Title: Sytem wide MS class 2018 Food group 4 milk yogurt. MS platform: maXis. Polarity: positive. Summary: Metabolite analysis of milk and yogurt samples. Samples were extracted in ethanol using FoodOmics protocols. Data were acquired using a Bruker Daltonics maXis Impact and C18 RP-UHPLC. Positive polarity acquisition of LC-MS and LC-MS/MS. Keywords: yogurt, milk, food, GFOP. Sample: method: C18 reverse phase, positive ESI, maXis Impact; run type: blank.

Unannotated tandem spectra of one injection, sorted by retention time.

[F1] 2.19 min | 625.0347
M/Z	331.953	351.959	393.970	413.977	415.972	455.987	475.994	477.989	540.006	541.009	558.016	622.029	623.032
I(rel)	16	11	24	21	19	25	28	48	126	16	44	999	179

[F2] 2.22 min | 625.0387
M/Z	331.952	351.960	393.970	413.977	415.972	455.987	475.994	477.989	540.006	541.007	558.017	622.029	623.032
I(rel)	13	11	26	15	15	22	26	42	114	13	43	999	184

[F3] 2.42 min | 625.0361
M/Z	331.953	351.959	393.970	413.976	415.974	455.987	475.992	477.989	540.006	541.007	558.016	622.029	623.031
I(rel)	15	12	26	20	15	22	29	50	117	17	44	999	182

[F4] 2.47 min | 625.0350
M/Z	331.953	351.959	393.970	413.976	415.973	455.988	475.993	477.989	540.005	541.008	558.016	622.029	623.032
I(rel)	13	10	27	17	14	24	31	47	110	17	42	999	180

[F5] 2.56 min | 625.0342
M/Z	331.954	351.958	393.970	413.976	415.973	455.987	475.993	477.990	540.007	541.008	558.017	622.029	623.032
I(rel)	15	11	27	19	15	23	32	56	116	19	42	999	182

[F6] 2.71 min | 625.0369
M/Z	331.953	351.959	393.971	413.976	415.973	455.988	475.994	477.990	540.006	541.008	558.016	622.029	623.032
I(rel)	16	13	30	17	15	22	27	47	119	15	43	999	180

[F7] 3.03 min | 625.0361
M/Z	289.942	331.953	351.960	393.970	413.977	415.972	455.985	475.992	477.988	540.006	541.006	558.018	622.029	623.032
I(rel)	10	17	12	26	16	17	23	29	53	127	18	43	999	171

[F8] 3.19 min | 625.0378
M/Z	331.953	393.970	413.976	415.971	455.986	475.994	477.989	540.005	541.008	558.016	622.029	623.032
I(rel)	16	28	18	17	25	30	52	123	19	48	999	172

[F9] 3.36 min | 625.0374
M/Z	331.953	393.971	413.977	415.972	455.987	475.994	477.989	540.006	541.010	558.016	622.029	623.032
I(rel)	13	22	17	18	19	26	42	113	14	43	999	174

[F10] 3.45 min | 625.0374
M/Z	331.954	393.970	413.977	415.972	455.986	475.993	477.989	540.006	541.009	558.017	622.029	623.033
I(rel)	11	19	14	19	19	28	42	105	14	36	999	173

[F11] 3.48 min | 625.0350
M/Z	331.953	393.969	413.977	415.973	455.986	475.994	477.988	540.006	541.009	558.016	622.029	623.032
I(rel)	13	21	16	16	21	24	41	117	16	45	999	165

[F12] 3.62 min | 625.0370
M/Z	331.954	393.970	413.977	415.971	455.988	475.994	477.990	540.006	541.006	558.018	622.029	623.032
I(rel)	13	28	18	16	26	27	45	117	17	40	999	181

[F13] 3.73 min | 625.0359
M/Z	331.955	351.959	393.971	413.976	415.970	455.988	475.993	477.989	540.006	541.008	558.017	622.029	623.032
I(rel)	15	10	29	18	19	26	31	49	111	17	46	999	176

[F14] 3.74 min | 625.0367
M/Z	331.955	393.970	413.977	415.972	455.988	475.993	477.990	540.005	541.009	558.015	622.029	623.032
I(rel)	13	22	16	15	21	24	37	108	15	41	999	175

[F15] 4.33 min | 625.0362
M/Z	289.943	331.953	351.959	393.970	413.976	415.973	455.986	475.993	477.989	540.006	541.007	558.015	622.029	623.032
I(rel)	11	14	11	27	20	16	23	25	49	122	16	44	999	183

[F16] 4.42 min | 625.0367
M/Z	331.953	393.971	413.976	415.973	455.988	475.993	477.989	540.007	541.007	558.016	622.029	623.032
I(rel)	14	24	15	19	23	30	42	105	17	39	999	179

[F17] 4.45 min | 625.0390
M/Z	331.953	393.970	413.977	415.972	455.988	475.993	477.990	540.006	541.009	558.016	622.029	623.032
I(rel)	12	22	18	14	20	24	39	101	15	43	999	173

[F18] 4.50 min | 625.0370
M/Z	331.954	393.970	413.977	415.973	455.987	475.993	477.989	540.006	541.006	558.016	622.029	623.032
I(rel)	13	26	18	16	23	24	46	116	18	41	999	172

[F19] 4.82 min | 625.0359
M/Z	331.952	393.971	413.978	415.973	455.988	475.993	477.989	540.006	541.009	558.018	622.029	623.032
I(rel)	13	22	16	14	19	27	43	115	14	40	999	176

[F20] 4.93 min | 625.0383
M/Z	331.954	351.960	393.971	413.974	415.972	455.988	475.995	477.989	540.005	541.008	558.016	622.029	623.031
I(rel)	16	14	26	17	21	26	26	47	125	18	45	999	181

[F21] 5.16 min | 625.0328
M/Z	289.943	331.953	351.959	393.970	413.976	415.972	455.987	475.993	477.989	540.006	541.009	558.016	622.029	623.033
I(rel)	12	19	10	29	21	17	24	32	47	122	18	43	999	172

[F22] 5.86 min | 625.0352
M/Z	331.954	393.971	413.975	415.970	455.987	475.995	477.989	540.006	541.009	558.016	622.029	623.033
I(rel)	13	27	21	18	26	27	46	120	18	51	999	177

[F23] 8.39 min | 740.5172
M/Z	95.085	111.114	135.116	149.133	164.008	184.074	247.240	265.248	266.261	308.297	339.285	577.515	601.516	603.535	604.540	697.470	740.519
I(rel)	35	40	34	39	87	47	45	125	35	105	98	50	48	999	267	41	46

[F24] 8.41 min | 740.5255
M/Z	109.101	135.116	164.006	184.071	265.249	308.294	339.290	577.517	601.517	603.471	603.535	604.538	740.524
I(rel)	45	37	40	65	110	66	69	43	41	53	999	205	41

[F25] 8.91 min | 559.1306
M/Z	559.131	559.427	559.520
I(rel)	999	25	48

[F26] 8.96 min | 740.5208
M/Z	83.086	97.100	109.100	111.115	121.098	135.117	149.134	151.148	164.008	184.072	247.239	265.251	266.255	308.295	339.288	577.514	599.496	601.518	603.535	604.538	697.472	740.518
I(rel)	46	23	19	21	41	47	19	18	44	44	47	103	19	74	79	40	43	26	999	258	42	55

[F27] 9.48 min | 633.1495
M/Z	223.065	300.063	633.150
I(rel)	14	17	999

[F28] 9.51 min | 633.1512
M/Z	223.064	633.152
I(rel)	37	999

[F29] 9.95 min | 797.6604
M/Z	125.002	184.072	612.569	613.582	736.562	795.626	797.667
I(rel)	50	999	190	69	109	94	434

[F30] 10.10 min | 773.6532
M/Z	121.099	124.999	184.072	185.075	515.395	629.550	630.553	631.557	717.600	771.644	773.652
I(rel)	16	21	999	41	18	112	52	35	24	155	49

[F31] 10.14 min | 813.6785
M/Z	124.998	184.073	185.077	207.998	605.541	626.567	627.532	628.534	751.581	811.645
I(rel)	44	999	118	131	34	46	90	49	37	82

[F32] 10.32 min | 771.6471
M/Z	125.000	184.073	185.074	465.399	603.541	628.533	629.547	630.553	631.560	771.647
I(rel)	33	999	45	36	34	35	263	96	66	305

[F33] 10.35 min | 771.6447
M/Z	184.073	493.422	627.534	629.549	630.556	771.645
I(rel)	999	44	45	207	100	347

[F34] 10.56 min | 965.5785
M/Z	215.996	743.606	797.661	798.665	799.667	800.678
I(rel)	48	65	999	440	149	62

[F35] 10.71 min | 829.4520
M/Z	517.417	661.539	662.540	663.543	771.643	772.644
I(rel)	51	999	649	146	121	144

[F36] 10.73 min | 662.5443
M/Z	99.077	211.206	383.316	411.339	412.359	433.333	439.377	461.362	467.412	489.392	662.536
I(rel)	102	112	129	129	112	115	101	110	231	103	999

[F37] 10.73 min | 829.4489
M/Z	383.326	467.411	661.539	662.544	663.547	769.630	771.650	772.650
I(rel)	44	40	999	364	71	47	166	77

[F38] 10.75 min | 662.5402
M/Z	81.071	355.284	383.316	405.299	411.344	433.327	434.340	439.380	461.355	467.413	468.412	489.398	495.444	523.471	662.540
I(rel)	61	102	152	143	89	82	64	135	69	227	69	106	127	106	999

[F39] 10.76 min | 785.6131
M/Z	184.073	661.533	662.540	717.605
I(rel)	999	87	59	82

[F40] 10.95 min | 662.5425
M/Z	85.103	95.088	99.079	355.284	383.317	384.320	405.299	406.301	411.346	412.348	433.329	440.381	467.403	495.441	517.425	523.470	524.476	545.451	546.455	662.542
I(rel)	67	83	58	96	261	96	165	93	199	105	193	51	58	52	55	283	89	148	72	999

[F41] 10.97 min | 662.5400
M/Z	85.105	95.086	239.235	240.243	355.286	356.285	383.311	384.319	405.299	411.350	412.346	433.328	439.379	523.471	524.472	545.458	546.457	551.504	573.476	662.542
I(rel)	25	24	31	33	38	29	236	62	136	170	50	121	29	166	56	111	45	29	26	999

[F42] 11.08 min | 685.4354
M/Z	99.079	383.314	384.315	405.299	409.332	437.358	459.345	549.484	550.487	571.469	685.435
I(rel)	13	86	22	46	17	49	29	57	13	29	999

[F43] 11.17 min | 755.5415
M/Z	184.070	383.316	405.298	549.488	550.492	687.555	688.559	689.560
I(rel)	58	112	80	56	47	999	458	183

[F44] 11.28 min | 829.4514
M/Z	383.315	405.297	551.500	661.539	662.542	663.547	687.560
I(rel)	47	119	70	999	382	116	57

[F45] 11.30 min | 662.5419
M/Z	85.102	95.085	123.118	239.238	311.299	355.285	356.283	377.268	378.270	383.316	384.320	405.300	406.299	411.351	412.353	433.329	551.505	552.513	554.513	573.480	574.489	662.540
I(rel)	16	21	22	52	14	104	17	45	14	318	91	152	49	55	20	21	229	68	18	86	47	999

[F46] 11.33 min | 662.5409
M/Z	95.085	211.205	239.238	311.292	355.282	356.291	377.264	383.315	384.318	385.317	405.297	406.302	407.304	411.353	412.351	433.328	551.504	552.510	553.512	573.484	574.487	662.541
I(rel)	26	30	104	17	91	16	78	340	92	14	190	51	16	61	31	36	238	129	21	116	37	999

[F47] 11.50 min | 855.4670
M/Z	405.301	431.312	577.519	687.555	688.558	689.561	713.559
I(rel)	48	45	50	999	444	107	62

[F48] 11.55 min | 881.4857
M/Z	87.977	173.988	215.999	216.921	409.330	625.514	687.550	713.568	714.573	715.574	717.592
I(rel)	50	137	259	44	48	57	57	999	488	141	63

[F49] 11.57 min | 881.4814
M/Z	173.988	215.998	218.921	409.336	603.549	625.508	687.553	713.568	714.572	715.582
I(rel)	233	180	40	55	50	40	47	999	321	111

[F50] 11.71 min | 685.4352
M/Z	383.314	685.435
I(rel)	8	999

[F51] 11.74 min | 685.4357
M/Z	685.436
I(rel)	999

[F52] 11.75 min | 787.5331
M/Z	123.090	124.086	125.082	126.100	184.069	607.394	717.605	785.628
I(rel)	134	999	142	46	81	46	53	86

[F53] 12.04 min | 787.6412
M/Z	184.073	321.239	587.455	648.559	785.622	787.640
I(rel)	60	95	44	52	74	999

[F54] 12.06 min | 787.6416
M/Z	124.085	184.076	321.242	322.245	615.504	648.557	785.632	787.642
I(rel)	48	56	128	48	50	60	88	999

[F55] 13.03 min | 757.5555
M/Z	433.334	689.573	690.572	691.579
I(rel)	107	999	457	119

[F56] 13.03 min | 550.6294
M/Z	549.483	550.629
I(rel)	48	999

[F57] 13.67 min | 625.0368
M/Z	331.955	393.970	413.976	415.973	455.988	475.993	477.989	540.005	541.010	558.016	622.029	623.032
I(rel)	11	23	20	14	22	27	43	109	14	41	999	180

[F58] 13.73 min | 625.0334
M/Z	331.954	393.969	413.975	415.972	455.987	475.993	477.990	540.006	541.008	558.016	622.029	623.032
I(rel)	13	24	17	16	21	25	42	104	15	41	999	177

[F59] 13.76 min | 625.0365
M/Z	331.954	351.959	393.969	413.976	415.971	455.987	475.993	477.988	540.005	541.009	558.016	622.029	623.032
I(rel)	13	11	23	17	14	21	27	44	111	14	40	999	176

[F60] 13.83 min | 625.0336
M/Z	331.954	351.961	393.971	413.977	415.972	455.988	475.995	477.990	540.006	541.010	558.017	622.029	623.032
I(rel)	15	11	30	21	19	25	27	45	123	15	43	999	178

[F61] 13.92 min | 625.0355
M/Z	331.953	351.960	393.970	413.977	415.972	455.986	475.993	477.989	540.005	541.006	558.017	622.029	623.032
I(rel)	12	12	22	13	15	20	23	39	109	15	36	999	181

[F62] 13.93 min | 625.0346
M/Z	331.952	351.961	393.970	413.976	415.973	455.988	475.994	477.990	540.006	541.008	558.017	622.029	623.032
I(rel)	13	12	25	15	17	24	26	47	121	16	40	999	173
